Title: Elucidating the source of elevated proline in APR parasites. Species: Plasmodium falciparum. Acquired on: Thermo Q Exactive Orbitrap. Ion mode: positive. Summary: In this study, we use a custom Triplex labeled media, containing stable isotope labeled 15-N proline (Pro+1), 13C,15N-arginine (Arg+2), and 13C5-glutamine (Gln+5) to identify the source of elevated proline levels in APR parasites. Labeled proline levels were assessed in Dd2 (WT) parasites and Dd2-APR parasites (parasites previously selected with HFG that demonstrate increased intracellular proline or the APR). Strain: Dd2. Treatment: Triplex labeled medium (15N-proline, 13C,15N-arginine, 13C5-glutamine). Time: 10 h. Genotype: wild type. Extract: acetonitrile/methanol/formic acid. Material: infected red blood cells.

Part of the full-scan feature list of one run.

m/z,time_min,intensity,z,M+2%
155.107,1.70,2.8e5,-,-
760.188,1.70,2.7e5,-,-
415.190,1.70,2.6e5,-,-
327.217,1.70,2.3e5,-,-
658.650,1.70,2.3e5,-,-
687.304,1.70,2.2e5,-,-
330.265,1.70,2.1e5,-,-
429.205,1.70,2.0e5,-,-
418.177,1.70,2.0e5,-,-
656.635,1.70,4.4e5,-,-
333.207,1.70,4.0e5,-,-
418.281,1.70,3.1e5,-,-
70.067,1.70,3.0e5,-,-
147.081,1.70,2.9e5,-,-
72.068,1.70,2.8e5,-,-
676.662,1.70,2.7e5,-,-
335.295,1.70,2.6e5,-,-
674.646,1.70,4.4e5,1,-
417.276,1.70,3.0e5,-,-
253.196,1.70,2.6e5,-,-
329.150,1.71,5.5e5,-,-
672.630,1.71,3.1e5,-,-
287.201,1.71,2.2e5,-,-
71.844,1.71,2.0e5,-,-
345.145,1.71,2.0e5,-,-
291.196,1.71,4.1e5,-,-
596.542,1.71,2.0e5,-,-
299.201,1.72,1.3e6,1,-
297.243,1.72,3.3e5,-,-
302.233,1.72,2.9e5,-,-
267.173,1.72,8.6e5,-,-
72.068,1.72,4.4e5,-,-
211.110,1.72,4.4e5,-,-
369.183,1.72,2.6e5,-,-
339.194,1.72,2.3e5,-,-
670.612,1.73,1.3e6,1,-
644.599,1.73,1.2e6,1,-
634.614,1.73,5.7e5,1,23
297.134,1.73,4.3e5,-,-
70.067,1.73,4.2e5,-,-
597.271,1.73,4.0e5,1,-
98.984,1.73,3.9e5,-,-
71.845,1.73,3.5e5,-,-
405.167,1.73,3.2e5,-,-
155.047,1.73,2.4e5,-,-
279.113,1.73,2.2e5,-,-
654.620,1.73,2.0e5,-,-
72.180,1.73,1.9e5,-,-
508.209,1.73,1.6e6,1,-
668.596,1.73,1.3e6,1,-
432.193,1.73,1.3e6,1,-
626.589,1.73,1.0e6,1,-
618.583,1.73,7.1e5,1,-
285.207,1.73,5.9e5,-,-
454.174,1.73,5.7e5,-,-
616.604,1.73,5.6e5,1,-
642.581,1.73,5.0e5,1,-
448.188,1.73,3.9e5,1,-
143.086,1.73,3.7e5,-,-
195.138,1.73,3.3e5,-,-
269.212,1.73,3.3e5,-,-
655.278,1.73,3.2e5,-,-
349.202,1.73,2.2e5,-,-
373.238,1.73,2.1e5,-,-
632.599,1.73,2.0e5,-,-
417.204,1.73,1.9e5,-,-
666.580,1.73,1.9e5,-,-
436.270,1.74,9.8e5,1,-
419.244,1.74,7.7e5,1,-
600.573,1.74,7.1e5,1,-
355.227,1.74,2.8e5,-,-
441.226,1.74,2.3e5,-,-
457.330,1.74,2.2e5,-,-
257.058,1.74,2.2e5,-,-
415.358,1.74,2.1e5,-,-
477.181,1.74,5.6e5,-,-
315.134,1.74,2.5e5,-,-
576.573,1.74,2.2e5,-,-
594.584,1.75,3.5e5,1,-
663.244,1.75,3.4e5,-,-
391.151,1.75,2.0e5,-,-
574.557,1.75,9.8e5,1,-
592.568,1.75,7.3e5,1,-
510.225,1.75,2.4e5,-,-
532.510,1.76,6.2e5,1,-
544.510,1.76,4.2e5,-,-
562.521,1.76,3.8e5,1,-
614.550,1.76,2.4e5,1,-
455.226,1.76,2.2e5,-,-
530.191,1.76,2.0e5,-,-
611.251,1.76,1.6e6,1,13
566.552,1.76,1.5e6,1,-
115.076,1.76,1.3e6,-,-
548.542,1.76,1.1e6,1,-
552.536,1.76,4.8e5,1,-
588.534,1.76,3.0e5,-,-
373.140,1.76,2.8e5,-,-
492.442,1.76,2.3e5,-,-
504.442,1.76,2.1e5,-,-
262.253,1.76,1.5e6,1,-
586.518,1.76,7.5e5,1,-
534.526,1.76,7.1e5,1,-
550.520,1.76,4.4e5,1,-
633.233,1.76,4.3e5,1,-
534.490,1.76,3.9e5,1,-
500.484,1.76,2.0e5,-,-
504.478,1.77,9.2e5,1,-
375.156,1.77,8.0e5,1,-
516.479,1.77,5.8e5,1,-
522.490,1.77,5.3e5,1,-
546.488,1.77,5.1e5,1,-
250.253,1.77,4.5e5,-,-
568.568,1.77,4.5e5,1,-
502.499,1.77,2.9e5,1,-
449.401,1.77,2.4e5,-,-
181.123,1.77,2.1e5,-,-
299.162,1.77,1.4e6,1,-
421.368,1.77,4.4e5,-,-
99.811,1.77,2.3e5,-,-
532.472,1.78,6.9e5,1,-
625.267,1.78,2.8e5,1,-
399.465,1.78,2.5e5,-,-
221.154,1.78,2.4e5,-,-
283.145,1.78,2.2e5,-,-
421.233,1.78,2.2e5,-,-
129.055,1.78,5.8e5,-,-
236.238,1.78,5.3e5,1,-
263.128,1.78,2.6e5,-,-
103.054,1.78,2.6e5,-,-
146.981,1.78,2.0e5,-,-
415.427,1.79,1.0e6,-,-
414.985,1.79,9.1e5,-,-
490.463,1.79,6.9e5,-,-
366.374,1.79,4.8e5,1,-
77.038,1.79,3.7e5,-,-
104.052,1.79,2.6e5,-,-
458.255,1.79,2.5e5,-,-
103.801,1.79,1.1e6,-,-
147.066,1.79,8.5e5,-,-
91.054,1.79,3.2e5,-,-
488.302,1.79,2.9e5,-,-
104.062,1.79,2.5e5,-,-
239.128,1.79,2.0e5,-,-
111.020,1.80,2.5e5,-,-
173.096,1.80,2.2e5,-,-
460.270,1.80,1.3e6,1,-
511.493,1.80,1.1e6,-,-
415.439,1.80,1.0e6,-,-
340.358,1.80,8.6e5,1,-
508.474,1.80,4.6e5,-,-
279.123,1.80,4.1e5,-,-
512.506,1.80,3.5e5,-,-
277.108,1.80,3.4e5,-,-
285.095,1.80,3.0e5,-,-
496.473,1.80,2.9e5,-,-
491.467,1.80,2.8e5,-,-
591.445,1.80,2.7e5,-,-
115.054,1.80,2.7e5,-,-
127.039,1.80,2.6e5,-,-
459.250,1.80,2.6e5,-,-
460.416,1.80,2.6e5,-,-
111.044,1.80,2.6e5,-,-
416.122,1.80,2.5e5,-,-
370.296,1.80,7.9e5,1,-
453.169,1.80,7.4e5,-,-
321.316,1.80,6.7e5,-,-
478.463,1.80,4.9e5,1,-
419.353,1.80,3.5e5,-,-
175.016,1.80,3.1e5,-,-
620.467,1.80,2.4e5,2,-
84.584,1.80,2.1e5,-,-
237.185,1.81,3.5e5,-,-
409.176,1.81,1.5e6,1,-
299.140,1.81,1.2e6,1,-
464.447,1.81,7.8e5,1,-
371.184,1.81,2.9e5,-,-
490.427,1.81,2.6e5,-,-
266.173,1.81,2.5e5,-,-
522.225,1.81,2.2e5,-,-
724.528,1.81,2.2e5,-,-
156.139,1.81,2.0e5,-,-
163.148,1.82,1.4e6,1,-
331.131,1.82,9.0e5,1,-
675.678,1.82,7.6e5,1,-
408.309,1.82,7.1e5,1,-
254.212,1.82,5.9e5,-,-
131.086,1.82,4.4e5,-,-
128.107,1.82,3.2e5,-,-
482.458,1.82,2.7e5,-,-
176.152,1.82,2.3e5,-,-
181.159,1.82,1.1e6,1,-
227.165,1.82,7.4e5,1,-
355.285,1.82,5.4e5,-,-
221.176,1.82,4.3e5,-,-
542.251,1.82,4.0e5,1,-
356.280,1.82,3.6e5,-,-
272.222,1.82,3.5e5,-,-
331.166,1.82,3.3e5,-,-
170.154,1.82,3.1e5,-,-
298.311,1.82,3.0e5,-,-
